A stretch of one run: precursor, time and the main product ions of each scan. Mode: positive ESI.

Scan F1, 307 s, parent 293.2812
M/Z	95.082	103.036	129.110	137.094	138.074	139.041	140.106	142.130	145.101	160.133	161.138	162.143	177.024	210.928	223.069	237.226	261.049	268.261	285.787	291.133	291.164	291.202
abundance	11	11	9	11	11	9	13	8	12	100	29	12	15	11	9	9	10	12	11	12	9	12

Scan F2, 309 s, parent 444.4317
M/Z	123.112	127.040	132.043	135.002	154.049	171.138	209.132	228.135	234.116	263.240	273.140	277.216	293.201	296.204	315.015	317.176	340.216	388.246	410.333	427.277	442.284	442.353
abundance	75	92	76	61	64	76	81	100	83	78	88	66	59	63	75	66	80	66	68	81	71	73

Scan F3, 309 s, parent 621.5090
M/Z	133.088	136.082	142.099	144.070	204.137	207.790	227.057	237.137	257.077	264.782	269.985	279.204	308.144	314.686	415.249	434.348	468.702	507.264	523.258	614.319	619.358	619.378
abundance	91	54	47	100	46	46	51	47	54	50	59	50	47	54	73	59	50	49	46	61	68	58

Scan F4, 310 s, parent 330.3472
M/Z	107.083	184.956	194.030	197.080	230.074	255.224	260.133	263.253	264.269	265.270	277.250	281.126	291.028	294.238	294.279	295.283	302.089	303.176	312.288	315.188	323.169	328.254
abundance	9	6	6	6	6	7	7	6	16	9	7	6	6	6	100	30	6	6	19	7	7	6

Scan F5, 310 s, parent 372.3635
M/Z	93.092	97.103	113.059	147.119	177.108	206.046	219.110	219.977	227.057	246.109	253.216	254.239	271.085	278.995	306.149	310.959	313.212	314.216	333.216	335.257	359.283	369.087
abundance	27	25	22	26	24	24	26	21	22	32	43	46	24	23	24	27	100	31	22	23	22	24

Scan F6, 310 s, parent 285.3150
M/Z	101.954	109.987	133.005	146.994	156.967	167.175	192.210	193.998	207.795	212.904	223.105	239.019	243.094	244.032	248.830	262.140	265.141	268.268	270.289	283.148	283.171	283.272
abundance	64	74	71	81	54	59	77	100	74	67	61	64	71	70	74	77	59	67	87	60	57	64

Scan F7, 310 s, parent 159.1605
M/Z	97.967	98.974	100.052	103.074	106.868	112.027	112.987	113.057	117.091	138.947	145.017	146.083	146.102
abundance	100	59	67	85	76	100	98	48	91	78	93	93	24

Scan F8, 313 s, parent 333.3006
M/Z	94.954	107.085	110.095	145.046	153.094	153.114	156.101	161.130	175.167	177.164	245.093	250.871	255.224	269.181	271.107	298.173	313.198	314.302	315.241	316.241	317.219	318.201
abundance	69	100	72	75	66	70	62	75	75	70	66	66	86	67	66	64	66	64	83	67	72	69

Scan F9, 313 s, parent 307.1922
M/Z	98.980	131.005	154.083	155.123	158.106	165.044	189.048	193.122	209.048	211.061	220.248	225.160	243.758	244.990	247.059	252.994	256.118	262.149	270.132	271.130	291.194	305.217
abundance	77	89	77	68	93	71	82	75	86	64	100	70	79	82	73	79	70	93	66	66	79	62

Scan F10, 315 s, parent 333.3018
M/Z	99.055	110.093	135.009	175.078	185.137	204.103	205.110	208.076	221.105	223.202	228.095	240.232	255.214	256.140	260.123	273.215	286.136	287.164	290.243	296.282	312.723	323.687
abundance	70	63	61	70	63	51	67	58	69	49	84	55	63	66	79	100	72	69	81	57	73	76

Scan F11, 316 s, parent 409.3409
M/Z	105.066	107.941	127.074	153.836	191.034	197.105	250.118	251.170	268.260	291.187	301.121	351.271	353.277	355.674	368.804	380.121	391.287	399.851	405.389	407.242	407.704	409.338
abundance	51	51	68	54	59	70	58	68	100	49	46	51	42	72	45	60	46	42	60	50	78	55

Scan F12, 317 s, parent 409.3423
M/Z	137.056	148.867	155.093	157.094	255.150	268.261	273.797	287.106	306.229	331.181	333.193	351.284	352.275	371.258	373.266	391.293	392.212	401.903	407.158	407.240	407.375	407.720
abundance	39	41	39	39	39	58	43	47	49	51	56	100	53	47	49	55	51	57	46	48	54	65

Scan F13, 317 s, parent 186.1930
M/Z	100.936	114.092	122.085	142.125	144.988	155.068	156.061	156.133	163.944	166.032	170.009	171.090	182.154	182.958
abundance	70	67	80	100	67	53	45	50	48	55	45	97	38	71

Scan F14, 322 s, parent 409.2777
M/Z	155.184	163.145	171.101	193.088	205.062	205.116	213.973	217.161	269.132	279.174	289.173	300.058	311.250	322.997	323.247	350.108	364.214	368.262	394.263	399.087	407.238	409.273
abundance	31	27	27	25	30	40	40	25	28	25	32	31	31	36	34	27	37	28	38	31	100	32

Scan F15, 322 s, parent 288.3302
M/Z	96.126	114.952	123.123	132.107	135.120	140.137	144.100	153.163	225.112	226.247	227.201	228.971	229.981	235.097	240.056	240.266	252.269	270.280	271.285	273.213	286.072	286.273
abundance	4	4	4	4	4	4	8	4	4	6	4	4	4	4	5	6	12	100	21	6	4	4

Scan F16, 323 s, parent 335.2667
M/Z	118.998	123.119	130.995	168.989	171.140	182.082	183.101	209.172	219.133	225.106	239.117	248.895	261.016	263.223	276.183	277.173	278.174	298.200	305.676	333.121	333.203
abundance	86	88	80	85	81	78	49	19	76	54	95	54	100	58	69	61	54	97	22	47	78

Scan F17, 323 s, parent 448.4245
M/Z	95.095	99.045	115.052	151.111	181.856	201.934	211.127	218.056	251.199	255.234	309.270	310.292	327.291	341.012	351.244	359.335	374.809	385.162	387.251	392.677	394.106	446.383
abundance	13	10	16	10	17	11	12	12	11	16	29	14	24	12	10	10	14	13	11	12	11	100

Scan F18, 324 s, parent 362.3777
M/Z	111.119	134.095	207.173	227.198	254.115	258.054	265.141	280.139	280.269	297.287	299.043	313.935	321.133	326.309	334.659	344.315	344.372	345.233	345.323	352.204	360.252	360.309
abundance	17	15	19	17	20	17	17	15	14	18	16	14	16	23	17	100	21	17	17	17	22	15

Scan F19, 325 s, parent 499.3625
M/Z	127.071	135.044	167.111	246.912	259.158	314.330	324.021	359.237	381.232	391.176	417.242	424.996	433.187	453.253	461.180	478.336	481.204	490.242	496.266	496.337	496.599	497.331
abundance	72	87	68	68	80	73	80	70	82	77	70	67	65	83	88	73	93	82	100	67	97	65

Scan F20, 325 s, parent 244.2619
M/Z	111.079	119.083	127.950	139.004	155.145	157.898	158.113	159.010	165.167	180.127	183.104	183.170	207.173	209.149	213.087	225.184	226.221	227.197	228.210	242.247	242.289	244.258
abundance	42	45	46	38	44	39	43	39	37	47	45	46	35	40	58	43	43	100	37	52	47	58

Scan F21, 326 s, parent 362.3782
M/Z	201.149	203.086	218.071	232.086	237.081	244.987	250.080	254.077	268.167	295.167	317.137	318.272	322.664	323.133	326.314	331.119	343.276	344.316	345.129	345.314	360.067	360.312
abundance	22	15	19	22	18	15	18	17	18	22	22	19	23	19	21	17	15	100	17	17	16	22

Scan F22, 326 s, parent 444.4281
M/Z	83.907	99.042	109.874	127.040	213.145	240.093	280.123	282.813	287.177	307.128	308.141	311.148	327.296	340.939	355.134	355.963	357.177	383.076	393.687	424.279	441.272	442.246
abundance	47	62	44	44	48	45	48	45	49	49	57	49	61	45	56	45	46	48	53	45	100	52

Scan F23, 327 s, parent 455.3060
M/Z	133.102	137.024	196.204	233.084	233.136	270.161	281.180	284.124	295.191	327.134	338.200	353.108	355.101	366.199	369.427	393.167	395.251	408.737	415.354	435.291	440.349	455.313
abundance	70	54	54	56	56	60	53	61	47	51	61	48	44	48	52	46	46	57	49	47	50	100

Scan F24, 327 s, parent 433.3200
M/Z	107.043	119.081	149.022	160.961	188.999	205.082	213.084	216.133	237.005	237.153	238.148	246.006	300.756	314.916	320.025	326.163	343.140	372.141	384.674	417.791	431.206	431.236
abundance	28	34	27	25	34	28	31	27	29	100	47	25	26	33	27	26	25	29	32	26	48	43

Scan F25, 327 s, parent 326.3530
M/Z	111.081	135.132	163.058	172.912	173.009	179.180	216.195	227.102	238.997	239.096	243.125	250.033	259.168	265.083	266.179	267.261	276.147	282.994	285.276	286.283	299.160	308.301
abundance	19	23	15	18	16	16	23	18	20	17	15	25	16	17	16	28	15	20	100	32	16	29

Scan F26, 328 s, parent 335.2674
M/Z	107.070	151.001	169.017	202.132	205.864	211.052	221.031	227.066	247.056	248.108	255.106	259.806	259.902	266.173	271.042	277.140	290.102	293.880	315.237	319.217	333.149	333.198
abundance	72	100	78	62	56	56	58	80	77	58	67	59	55	53	55	72	83	58	62	66	91	69

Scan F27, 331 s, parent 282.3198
M/Z	95.087	97.102	114.045	121.065	123.114	126.975	169.092	173.156	197.186	206.058	211.223	229.209	233.090	251.193	252.270	253.264	253.285	256.847	264.267	265.259	266.277	267.284
abundance	22	38	40	35	28	26	28	25	29	24	31	26	33	33	100	26	38	27	47	29	29	30

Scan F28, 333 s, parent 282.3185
M/Z	111.123	166.096	167.116	176.146	177.909	179.081	213.183	230.074	236.163	238.118	241.180	248.246	249.137	252.265	263.198	263.243	264.274	266.278	268.255	279.257	280.743
abundance	44	43	46	46	43	9	37	40	26	35	34	39	26	100	47	36	49	41	39	71	15

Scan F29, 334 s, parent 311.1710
M/Z	125.105	131.002	142.938	149.056	179.084	180.113	182.125	189.111	215.180	227.075	231.265	267.290	268.264	271.268	284.090	286.042	289.258	291.187	293.248	294.156	296.306	309.119
abundance	28	33	100	39	36	41	26	35	28	27	35	40	32	35	30	25	26	30	25	35	25	30

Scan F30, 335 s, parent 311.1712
M/Z	101.062	113.029	142.939	155.107	175.138	201.114	203.818	209.183	211.139	221.031	239.040	242.743	251.192	268.257	271.261	275.205	279.018	282.285	294.220	296.296	309.135	309.189
abundance	67	69	100	79	62	58	49	43	44	55	61	38	52	38	45	61	46	45	56	68	52	44

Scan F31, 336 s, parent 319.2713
M/Z	167.175	188.124	204.145	217.087	230.119	235.936	247.090	258.214	263.246	274.176	277.173	281.242	293.173	299.148	299.304	309.164	316.318	317.080	317.119	317.174	317.201	317.325
abundance	14	18	16	19	17	14	16	16	14	16	18	23	13	15	14	12	14	13	12	28	13	100

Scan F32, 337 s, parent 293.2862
M/Z	75.054	95.047	116.118	140.101	140.120	142.125	143.879	147.114	151.121	160.086	160.133	161.075	161.135	220.047	234.158	257.176	291.156	291.197
abundance	7	7	11	5	5	11	5	8	12	5	100	3	11	8	8	8	8	10

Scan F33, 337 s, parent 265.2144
M/Z	129.053	158.111	185.080	187.146	191.775	207.130	207.208	212.152	228.050	229.194	235.136	241.109	244.862	248.977	263.159
abundance	62	64	45	77	71	91	18	98	89	100	80	80	20	46	80

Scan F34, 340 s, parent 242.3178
M/Z	81.932	120.080	157.087	174.073	180.148	185.115	188.059	198.115	199.035	199.122	204.177	205.190	211.130	223.143	224.059	226.179
abundance	80	61	67	22	90	76	20	71	90	55	82	98	73	43	73	100

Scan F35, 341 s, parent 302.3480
M/Z	95.099	111.856	130.084	136.110	136.930	167.103	197.111	209.785	213.005	236.108	240.267	249.258	260.968	264.277	266.282	282.280	284.217	284.293	285.298	286.288	300.259	300.325
abundance	17	16	18	14	17	12	12	12	16	14	15	14	15	14	25	12	12	100	23	13	15	24

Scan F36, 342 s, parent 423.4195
M/Z	112.075	133.023	143.102	149.122	169.102	177.124	183.093	222.187	231.174	267.157	306.149	318.276	320.293	321.299	351.771	353.018	361.121	385.201	389.270	409.317	421.221	421.275
abundance	10	11	11	12	15	10	11	12	13	11	12	14	100	23	14	11	11	12	13	16	11	16

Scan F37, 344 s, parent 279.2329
M/Z	107.062	109.100	111.075	117.139	118.918	146.117	177.164	184.058	197.161	198.950	205.025	208.878	228.147	238.066	239.086	240.099	243.227	261.126	266.208	277.180	277.206	277.252
abundance	100	62	50	14	44	43	40	67	85	56	72	7	75	40	61	60	42	36	35	43	18	47

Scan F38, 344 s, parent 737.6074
M/Z	153.097	168.100	173.950	238.966	243.125	265.157	343.138	353.215	452.359	472.470	496.985	560.848	589.146	629.783	664.645	691.003	713.047	719.523	725.787	727.842	735.306	735.489
abundance	54	55	54	57	58	61	100	61	75	58	52	63	55	54	61	67	75	53	55	69	69	58

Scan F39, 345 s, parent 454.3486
M/Z	97.063	123.044	131.000	151.036	159.903	219.139	225.157	227.057	237.100	255.230	285.020	350.239	351.924	355.157	355.217	374.321	384.159	408.480	413.248	423.681	436.325	437.272
abundance	19	13	15	16	19	15	15	13	13	100	15	17	14	13	13	22	16	13	15	15	14	13

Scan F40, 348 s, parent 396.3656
M/Z	95.082	97.063	99.040	156.078	281.250	284.288	289.272	301.881	305.015	317.215	319.217	320.338	321.297	337.120	339.155	345.758	353.209	357.139	358.916	360.260	364.164	379.245
abundance	51	48	58	73	66	49	48	48	48	58	52	51	69	52	55	57	73	100	51	49	84	51

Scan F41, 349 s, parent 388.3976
M/Z	141.038	149.124	189.930	211.035	227.129	257.294	261.151	266.111	269.247	270.253	270.276	271.114	281.820	285.023	291.146	318.719	340.656	355.651	361.068	371.741	379.830	386.325
abundance	5	5	5	6	6	5	5	5	100	16	6	5	5	5	7	5	6	5	6	7	5	10

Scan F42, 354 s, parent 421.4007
M/Z	107.086	109.097	117.863	126.053	145.821	155.105	214.165	232.180	239.234	253.227	257.131	296.285	296.985	325.175	345.247	349.125	357.158	364.324	377.197	388.414	404.284	419.271
abundance	42	42	56	53	49	46	48	54	45	61	51	61	46	56	51	46	54	43	51	49	43	100

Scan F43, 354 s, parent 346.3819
M/Z	123.119	129.164	137.138	175.056	198.106	203.790	243.171	255.223	282.121	283.279	285.097	286.075	303.165	306.246	310.306	327.266	328.316	329.315	333.655	344.227	344.302	344.360
abundance	24	38	26	24	37	19	22	29	34	19	38	26	22	24	27	28	100	21	40	43	63	25

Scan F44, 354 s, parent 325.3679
M/Z	112.090	141.096	167.154	183.117	184.131	221.164	230.062	232.219	265.190	267.271	276.071	281.291	285.130	285.277	286.280	287.255	296.288	297.341	304.095	307.316	318.169	323.215
abundance	27	26	29	27	26	25	27	20	26	36	21	61	23	100	35	23	34	27	32	20	20	21

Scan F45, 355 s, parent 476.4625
M/Z	99.043	119.083	149.008	151.947	161.128	211.182	222.973	259.001	281.022	283.260	307.076	339.257	340.251	355.175	365.228	369.135	387.144	392.152	393.162	410.166	428.180	456.307
abundance	20	24	20	20	20	22	23	21	31	100	22	23	20	24	23	48	36	45	27	43	64	20

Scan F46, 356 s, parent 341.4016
M/Z	103.034	104.026	135.044	135.102	151.084	160.825	162.033	239.825	266.088	277.922	281.209	284.147	284.734	291.228	296.296	297.297	299.246	310.671	322.308	323.312	327.252	338.998
abundance	24	22	21	30	21	21	21	22	25	28	25	27	29	21	100	74	20	21	22	25	23	21

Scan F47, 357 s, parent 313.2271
M/Z	101.064	104.103	124.989	125.096	142.997	159.008	161.004	174.128	225.046	227.079	247.200	249.219	267.222	268.303	274.793	293.211	295.126	296.289	296.313	298.307	311.159	311.254
abundance	46	66	66	82	95	54	54	65	100	69	46	80	51	23	58	71	78	55	46	91	60	49

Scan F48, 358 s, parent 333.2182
M/Z	159.008	167.034	169.092	171.072	211.232	219.859	247.216	253.214	254.215	255.077	255.217	261.210	275.024	289.120	290.159	295.177	298.369	306.686	313.184	314.190	325.782	331.194
abundance	24	14	19	15	22	15	13	100	19	16	14	20	26	16	18	24	8	9	19	15	25	22

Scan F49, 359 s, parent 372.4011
M/Z	147.885	166.083	174.052	194.016	203.209	221.097	248.243	253.213	253.241	254.214	255.226	268.262	269.260	270.279	279.228	281.238	282.258	336.313	336.341	354.351	355.157	370.335
abundance	27	26	19	18	19	18	23	100	17	19	19	35	23	19	19	28	18	21	20	21	20	70

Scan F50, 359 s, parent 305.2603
M/Z	105.896	129.085	133.104	137.061	163.076	185.969	187.124	197.046	211.206	212.239	219.175	222.193	251.104	264.157	266.287	267.223	285.131	285.274	287.202	289.191	303.149	303.187
abundance	48	74	68	96	78	86	100	76	90	82	86	62	96	92	60	82	58	100	86	70	60	64

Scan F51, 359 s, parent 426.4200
M/Z	95.082	95.101	99.042	109.100	138.102	141.154	174.092	177.122	282.279	306.275	307.262	308.261	308.300	342.164	344.176	357.143	359.166	364.161	384.363	409.330	413.774	424.337
abundance	18	21	17	20	24	21	23	19	28	19	59	34	32	20	19	19	19	27	21	20	19	100

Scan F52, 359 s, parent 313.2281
M/Z	103.054	109.098	136.054	152.986	154.981	171.018	185.023	186.089	219.213	226.808	229.107	239.133	244.103	246.994	253.181	255.195	255.217	275.232	279.234	285.151	298.317	311.268
abundance	87	96	87	75	88	92	71	71	88	100	71	98	90	96	69	87	87	75	98	87	71	87

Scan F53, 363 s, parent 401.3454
M/Z	107.085	123.092	125.005	132.927	163.074	163.109	187.026	236.928	245.074	283.257	288.318	296.296	297.297	352.226	355.333	377.221	381.244	383.150	383.286	397.186	399.255	399.358
abundance	44	46	49	45	42	42	38	49	44	69	36	100	45	38	37	36	37	42	39	41	49	63

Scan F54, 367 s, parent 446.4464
M/Z	103.969	133.090	204.015	208.953	229.161	233.063	258.134	274.978	283.266	327.822	351.133	376.989	388.128	409.221	424.177	426.128	429.369	444.262	444.289	444.374	444.396	444.409
abundance	41	43	43	44	54	36	37	35	100	36	34	45	45	33	43	33	41	40	36	69	75	55

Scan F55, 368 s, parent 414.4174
M/Z	102.127	183.931	202.112	211.096	221.964	281.251	282.255	285.141	294.217	295.263	296.265	297.273	309.175	310.315	317.151	323.988	371.160	375.191	376.298	380.773	381.204	412.366
abundance	33	37	33	32	41	37	37	55	42	100	69	70	38	37	46	36	59	38	34	35	36	33

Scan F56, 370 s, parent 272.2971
M/Z	109.099	127.082	127.107	140.111	207.213	211.211	222.127	235.213	237.216	243.137	249.256	253.209	254.249	255.232	256.222	258.198	265.206	270.312	270.332
abundance	87	15	51	29	49	38	36	46	46	40	5	46	48	84	37	16	29	100	68

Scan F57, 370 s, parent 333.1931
M/Z	109.099	119.085	135.919	175.157	193.003	198.126	209.232	237.136	240.263	255.207	272.255	293.201	304.779	331.108	331.271
abundance	61	100	55	43	32	85	9	46	35	45	57	46	85	52	59

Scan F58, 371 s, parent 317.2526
M/Z	135.178	181.082	218.092	226.101	237.244	271.189	299.311	315.103	315.224	315.339
abundance	24	28	23	26	23	17	19	21	100	27

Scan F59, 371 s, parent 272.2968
M/Z	109.110	110.102	111.115	147.076	166.158	167.142	211.174	211.203	213.084	219.204	225.222	230.074	230.950	254.213	254.248	255.246	265.154	270.310
abundance	48	42	35	47	45	50	43	40	25	38	44	21	29	48	45	30	36	100

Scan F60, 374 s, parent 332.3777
M/Z	91.052	105.068	117.072	119.085	170.080	193.994	212.234	214.271	215.248	217.108	219.814	248.165	249.219	265.099	269.302	290.041	293.215	312.325	313.170	313.334	330.211	330.331
abundance	31	28	28	67	27	21	44	27	22	29	24	24	22	23	22	28	23	100	21	33	24	53

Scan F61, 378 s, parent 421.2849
M/Z	109.098	113.091	124.878	136.103	221.120	222.080	240.266	271.189	288.271	322.897	329.181	337.212	341.265	341.700	342.267	343.298	402.206	417.258	418.747	419.180	419.251	419.278
abundance	6	5	6	6	5	5	6	5	6	6	5	5	100	6	33	6	6	5	7	5	8	6

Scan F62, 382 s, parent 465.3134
M/Z	124.081	136.917	166.094	188.103	207.033	222.961	227.203	231.144	235.796	235.821	247.047	284.144	298.142	334.136	372.168	385.291	386.295	418.732	442.167	463.277	463.303	463.792
abundance	9	9	11	9	9	9	13	10	9	10	8	11	9	10	8	100	26	9	9	13	14	18

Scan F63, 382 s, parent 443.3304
M/Z	133.084	171.797	177.112	183.169	188.103	195.122	197.220	205.151	227.206	294.231	299.188	309.284	316.012	316.061	358.190	363.154	363.310	364.311	409.233	428.236	433.242	438.134
abundance	7	7	17	9	8	10	8	8	10	9	8	8	9	11	7	9	100	30	8	8	8	8

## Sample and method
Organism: Homo sapiens
MS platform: maXis
Study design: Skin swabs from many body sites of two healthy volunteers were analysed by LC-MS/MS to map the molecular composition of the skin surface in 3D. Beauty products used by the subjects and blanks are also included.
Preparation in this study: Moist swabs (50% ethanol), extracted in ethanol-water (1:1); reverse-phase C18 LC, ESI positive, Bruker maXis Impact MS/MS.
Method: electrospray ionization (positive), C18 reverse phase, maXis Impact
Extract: ethanol-water (1:1)
Clinical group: healthy
Material: skin swab
Dataset: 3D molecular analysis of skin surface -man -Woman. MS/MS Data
